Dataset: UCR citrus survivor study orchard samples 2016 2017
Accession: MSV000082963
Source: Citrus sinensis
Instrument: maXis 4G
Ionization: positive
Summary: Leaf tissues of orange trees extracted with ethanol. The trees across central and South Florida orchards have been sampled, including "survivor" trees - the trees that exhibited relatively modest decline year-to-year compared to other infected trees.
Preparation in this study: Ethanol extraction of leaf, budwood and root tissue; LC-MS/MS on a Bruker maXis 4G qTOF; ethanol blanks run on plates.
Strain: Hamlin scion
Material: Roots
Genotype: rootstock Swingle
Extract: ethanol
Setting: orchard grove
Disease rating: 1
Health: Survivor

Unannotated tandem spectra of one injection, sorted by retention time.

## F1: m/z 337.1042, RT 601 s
# ProductMz	rel. int.
98.988	11
184.888	5
219.141	6
239.042	6
241.006	6
241.212	9
282.299	9
286.693	6
287.003	5
290.875	7
294.072	5
308.135	6
335.180	18
337.102	100

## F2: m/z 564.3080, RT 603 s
# ProductMz	rel. int.
183.107	8
215.025	6
257.083	8
271.100	8
287.129	15
288.133	14
312.139	14
313.145	100
314.148	24
396.157	6
454.241	15
494.227	9
496.249	7
564.310	73

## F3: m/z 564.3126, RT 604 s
# ProductMz	rel. int.
184.114	22
194.100	11
245.079	9
271.091	11
287.129	20
297.114	9
313.143	88
314.145	16
325.156	9
398.190	8
454.244	21
495.232	9
496.255	10
564.304	100

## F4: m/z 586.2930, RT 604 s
# ProductMz	rel. int.
161.135	7
253.181	9
259.090	11
269.082	9
313.144	9
315.151	10
327.153	7
334.120	9
381.172	8
381.204	16
572.464	7
583.230	8
583.286	7
586.294	100

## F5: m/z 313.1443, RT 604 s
# ProductMz	rel. int.
149.059	24
174.989	13
175.042	11
206.053	13
215.036	17
229.054	29
230.053	19
242.904	12
245.082	14
257.078	40
270.277	67
304.111	12
311.299	13
313.146	100

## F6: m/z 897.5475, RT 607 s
# ProductMz	rel. int.
250.156	2
403.282	100
404.286	20
514.248	3
517.257	68
518.260	19
519.264	3

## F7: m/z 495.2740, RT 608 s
# ProductMz	rel. int.
132.089	18
147.118	22
185.121	14
187.149	30
225.088	19
347.198	18
350.211	20
365.169	18
365.212	20
375.207	17
393.207	38
394.207	15
476.219	16
495.277	100

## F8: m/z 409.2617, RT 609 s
# ProductMz	rel. int.
83.086	12
162.055	7
164.066	8
173.089	5
190.005	6
213.021	6
226.259	6
335.259	12
365.173	6
380.195	8
388.231	10
395.202	10
407.274	7
409.258	100

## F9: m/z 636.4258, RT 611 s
# ProductMz	rel. int.
181.089	46
182.095	8
196.113	72
197.110	11
209.120	9
224.107	9
238.160	18
248.145	8
266.153	100
267.158	17
284.163	60
285.167	9
618.411	10
636.424	19

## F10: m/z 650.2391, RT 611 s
# ProductMz	rel. int.
181.088	8
196.113	25
238.154	5
248.137	6
266.153	15
284.165	15
310.078	5
310.108	26
311.111	9
322.111	5
338.101	45
339.111	24
340.119	7
650.238	100

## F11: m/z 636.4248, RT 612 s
# ProductMz	rel. int.
121.029	57
181.086	22
196.113	56
203.071	18
238.161	18
243.100	47
266.157	100
267.157	23
284.169	49
285.175	19
535.255	19
553.251	18
621.318	25
636.425	18

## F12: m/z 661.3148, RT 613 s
# ProductMz	rel. int.
181.087	9
196.113	10
265.081	9
266.151	5
306.148	5
324.119	7
351.157	10
381.208	6
419.166	6
419.221	87
420.225	17
641.350	5
658.395	5
661.312	100

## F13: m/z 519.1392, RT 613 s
# ProductMz	rel. int.
167.055	29
223.064	13
239.094	22
250.156	31
251.161	19
268.168	16
299.059	100
300.069	24
301.064	13
344.974	20
359.028	18
415.036	26
503.111	16
517.296	13

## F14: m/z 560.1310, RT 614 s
# ProductMz	rel. int.
223.063	5
224.063	6
225.048	5
225.060	5
226.047	5
227.040	6
228.042	6
302.057	6
355.073	6
357.068	5
358.066	7
373.097	8
374.101	16
560.131	100

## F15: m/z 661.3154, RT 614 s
# ProductMz	rel. int.
196.111	6
261.920	5
265.088	7
308.088	7
324.125	8
351.153	5
383.154	6
403.294	8
419.219	60
420.227	22
476.511	8
579.224	6
658.434	6
661.312	100

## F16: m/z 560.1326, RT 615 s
# ProductMz	rel. int.
223.057	12
225.060	19
226.066	12
227.048	9
245.164	10
301.064	11
356.075	13
358.070	19
374.096	13
378.288	30
378.786	10
557.302	9
557.435	11
560.133	100

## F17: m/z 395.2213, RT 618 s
# ProductMz	rel. int.
251.069	5
265.130	4
296.138	5
309.117	8
311.170	10
327.164	5
337.136	6
337.179	8
339.161	10
365.171	10
367.231	15
393.173	6
393.205	7
395.221	100

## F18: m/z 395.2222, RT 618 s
# ProductMz	rel. int.
167.013	6
216.085	6
227.115	6
241.084	8
293.121	6
307.133	11
309.114	10
337.175	20
338.178	9
339.158	8
365.184	11
367.234	8
393.205	11
395.225	100

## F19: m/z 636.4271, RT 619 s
# ProductMz	rel. int.
169.085	13
181.089	56
194.096	20
196.111	100
197.113	20
224.114	15
238.160	13
239.163	14
248.145	29
266.152	83
267.157	22
284.162	75
535.222	14
634.304	15

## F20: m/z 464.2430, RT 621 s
# ProductMz	rel. int.
270.077	4
296.095	4
299.079	8
307.089	4
311.080	4
312.790	3
314.103	24
315.108	5
324.094	3
328.117	5
340.114	12
368.147	4
369.161	3
464.244	100

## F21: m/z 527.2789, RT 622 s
# ProductMz	rel. int.
95.084	9
117.960	9
131.084	10
168.080	8
189.051	9
218.039	8
263.075	10
289.146	9
341.338	12
365.133	9
381.303	11
425.203	35
485.237	12
527.275	100

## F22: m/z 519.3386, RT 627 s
# ProductMz	rel. int.
169.089	3
180.079	3
181.088	12
196.111	18
237.154	3
250.156	7
252.174	100
253.179	24
254.186	3
259.099	5
266.151	7
268.170	3
517.332	3
519.334	6

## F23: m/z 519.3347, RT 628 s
# ProductMz	rel. int.
180.083	3
181.091	7
195.106	5
196.112	18
197.117	3
232.110	3
250.159	3
252.175	100
253.178	15
254.181	3
447.270	3
499.307	3
517.317	5
519.341	7

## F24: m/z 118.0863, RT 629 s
# ProductMz	rel. int.
94.945	6
118.087	100

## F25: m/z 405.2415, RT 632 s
# ProductMz	rel. int.
136.921	2
169.980	2
197.060	3
211.078	4
213.061	2
227.070	3
228.080	5
242.088	2
243.102	35
244.105	5
245.111	2
277.125	2
373.213	2
405.242	100

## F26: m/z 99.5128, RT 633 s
# ProductMz	rel. int.
74.936	18
88.005	42
97.011	100
98.008	45

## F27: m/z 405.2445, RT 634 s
# ProductMz	rel. int.
109.100	5
121.099	4
123.070	5
158.047	5
211.076	4
212.074	4
228.078	4
229.094	4
243.101	37
244.107	7
281.164	7
321.183	5
373.217	6
405.246	100

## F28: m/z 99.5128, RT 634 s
# ProductMz	rel. int.
87.994	12
88.502	13
97.009	53
97.515	13
99.512	100

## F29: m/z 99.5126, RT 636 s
# ProductMz	rel. int.
88.006	22
97.009	100
97.028	27
98.004	29

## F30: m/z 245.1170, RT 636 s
# ProductMz	rel. int.
124.087	14
144.099	15
162.897	10
181.976	8
183.077	8
187.035	9
189.053	18
196.914	8
198.065	9
214.040	8
220.911	8
221.157	17
239.879	14
245.119	100

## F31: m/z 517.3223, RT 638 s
# ProductMz	rel. int.
169.093	4
220.113	11
221.118	4
234.129	12
235.136	13
236.142	5
248.144	2
250.159	100
251.163	22
252.183	3
314.162	3
445.272	3
446.283	3
517.325	8

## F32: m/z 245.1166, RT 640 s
# ProductMz	rel. int.
115.953	10
122.948	9
131.044	15
165.084	10
181.971	10
188.073	10
189.053	41
201.974	14
205.055	11
210.918	11
212.004	13
212.145	10
229.081	11
245.119	100

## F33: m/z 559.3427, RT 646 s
# ProductMz	rel. int.
250.157	3
269.083	4
283.097	6
297.094	4
311.161	3
325.141	12
339.159	5
351.162	9
353.209	6
381.204	100
382.210	30
383.215	7
557.334	5
559.344	29

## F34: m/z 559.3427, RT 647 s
# ProductMz	rel. int.
166.052	8
189.052	9
241.086	13
266.156	7
282.120	8
313.149	7
325.142	12
353.211	11
381.205	100
382.216	16
539.315	21
540.317	14
557.329	15
559.343	16

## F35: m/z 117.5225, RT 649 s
# ProductMz	rel. int.
76.884	100
94.943	66
97.944	59
104.936	54

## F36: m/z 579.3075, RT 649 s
# ProductMz	rel. int.
147.043	17
166.051	4
177.121	4
199.130	5
223.074	4
250.117	5
258.163	5
265.082	12
280.107	4
360.177	5
468.446	7
557.161	4
559.402	7
579.307	100

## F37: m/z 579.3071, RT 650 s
# ProductMz	rel. int.
109.102	4
121.028	7
265.082	12
277.192	4
285.113	4
316.904	4
354.133	13
369.088	5
390.729	4
489.112	4
559.408	8
562.086	4
577.289	4
579.311	100

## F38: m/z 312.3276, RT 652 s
# ProductMz	rel. int.
88.077	8
135.080	3
135.108	6
149.054	3
175.042	3
214.210	3
215.030	4
257.095	4
279.165	6
281.737	4
287.201	3
287.238	7
310.314	13
312.324	100

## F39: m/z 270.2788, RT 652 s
# ProductMz	rel. int.
84.077	11
130.063	8
168.036	7
226.251	5
262.937	7
267.033	6
270.281	100

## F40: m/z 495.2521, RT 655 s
# ProductMz	rel. int.
251.153	2
281.113	1
317.745	2
335.069	2
335.127	44
336.127	5
341.124	2
343.770	1
353.133	4
393.735	2
429.756	1
432.745	2
477.353	2
495.252	100

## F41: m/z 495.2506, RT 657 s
# ProductMz	rel. int.
142.073	2
184.885	2
220.104	1
228.935	2
229.197	2
250.162	2
333.197	2
335.084	2
335.125	29
336.130	6
420.375	2
447.491	2
460.477	2
495.250	100

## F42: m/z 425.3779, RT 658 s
# ProductMz	rel. int.
119.088	23
121.104	13
137.132	16
147.119	32
149.136	17
163.149	11
189.166	13
193.199	12
203.183	24
205.197	22
217.203	11
257.189	14
353.324	15
425.373	100

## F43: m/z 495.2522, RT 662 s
# ProductMz	rel. int.
206.976	2
288.083	2
309.327	2
335.069	3
335.126	68
336.132	13
336.900	2
337.135	2
354.132	2
392.026	2
446.194	2
484.165	2
493.177	2
495.251	100

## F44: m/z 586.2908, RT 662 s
# ProductMz	rel. int.
151.115	5
171.037	3
213.161	4
250.156	4
252.176	8
338.101	7
378.247	4
381.209	3
382.282	6
403.183	38
404.191	23
481.173	4
568.782	4
586.292	100

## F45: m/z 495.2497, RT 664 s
# ProductMz	rel. int.
148.108	3
195.054	4
267.073	3
267.159	4
279.903	4
290.084	5
302.189	3
309.116	5
320.995	6
335.126	83
336.132	30
429.678	6
447.172	4
495.249	100

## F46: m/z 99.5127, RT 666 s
# ProductMz	rel. int.
78.997	21
88.004	13
92.949	11
97.008	100
98.007	23

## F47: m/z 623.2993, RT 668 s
# ProductMz	rel. int.
223.064	58
225.044	71
267.001	16
285.010	47
297.081	24
299.063	78
313.145	45
355.072	100
359.031	27
371.104	92
381.208	81
382.214	19
445.126	20
623.296	55

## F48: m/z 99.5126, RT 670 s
# ProductMz	rel. int.
88.005	9
89.007	15
97.010	100
98.003	20

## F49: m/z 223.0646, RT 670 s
# ProductMz	rel. int.
155.973	14
159.943	11
174.099	10
191.001	12
192.005	9
193.008	10
198.975	10
200.968	29
206.982	11
207.039	10
209.010	15
209.032	9
211.003	10
223.065	100

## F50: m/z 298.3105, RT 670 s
# ProductMz	rel. int.
117.073	7
175.033	7
205.118	7
221.858	7
225.047	5
231.040	6
231.101	12
233.901	7
243.898	5
251.909	10
252.880	10
253.914	5
266.994	7
298.314	100

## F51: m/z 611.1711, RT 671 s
# ProductMz	rel. int.
119.085	19
223.065	31
225.038	21
285.010	25
335.263	33
355.074	59
356.069	36
357.067	24
359.030	23
361.030	19
371.104	100
372.098	28
373.101	24
445.110	20

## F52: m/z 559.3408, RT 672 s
# ProductMz	rel. int.
237.128	4
269.091	9
297.141	5
309.152	4
313.141	4
325.140	18
339.160	7
379.201	4
381.206	100
382.211	26
410.853	4
517.303	8
517.338	5
559.343	16

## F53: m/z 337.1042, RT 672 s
# ProductMz	rel. int.
93.070	7
98.984	6
107.068	10
135.099	6
141.983	9
147.121	8
154.054	5
190.900	5
214.888	7
243.195	5
291.121	5
294.912	7
310.161	6
337.105	100

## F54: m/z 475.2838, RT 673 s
# ProductMz	rel. int.
215.065	4
229.196	4
257.080	24
259.097	15
271.096	14
273.114	10
313.144	99
314.145	24
315.151	8
325.144	4
326.153	5
407.228	5
419.222	13
475.285	100

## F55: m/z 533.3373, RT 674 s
# ProductMz	rel. int.
121.030	10
151.056	9
196.111	21
214.054	10
229.083	19
258.154	11
271.080	10
313.148	20
316.996	9
399.867	12
475.244	21
497.262	100
524.266	9
533.338	17

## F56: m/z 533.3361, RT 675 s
# ProductMz	rel. int.
225.051	8
243.040	6
267.092	7
282.277	11
313.146	10
335.105	6
356.206	6
366.971	7
374.173	7
433.339	6
445.377	6
475.286	7
497.269	100
533.331	17

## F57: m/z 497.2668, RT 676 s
# ProductMz	rel. int.
206.092	1
217.092	1
220.114	1
234.126	2
235.139	4
250.160	14
251.166	2
335.132	2
426.098	1
429.224	1
435.751	1
449.256	1
495.574	1
497.266	100

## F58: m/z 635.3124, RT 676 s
# ProductMz	rel. int.
252.175	26
253.180	7
310.075	7
310.108	33
311.109	8
338.103	69
339.108	15
340.117	9
587.254	9
589.269	56
590.276	17
591.272	9
633.297	17
635.311	100

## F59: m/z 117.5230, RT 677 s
# ProductMz	rel. int.
75.057	28
76.933	100
94.942	56

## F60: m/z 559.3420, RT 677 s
# ProductMz	rel. int.
177.054	15
250.164	10
267.099	16
279.098	41
305.120	9
317.119	15
333.113	8
343.128	11
433.205	14
479.287	11
523.329	16
541.336	100
542.331	37
559.348	23
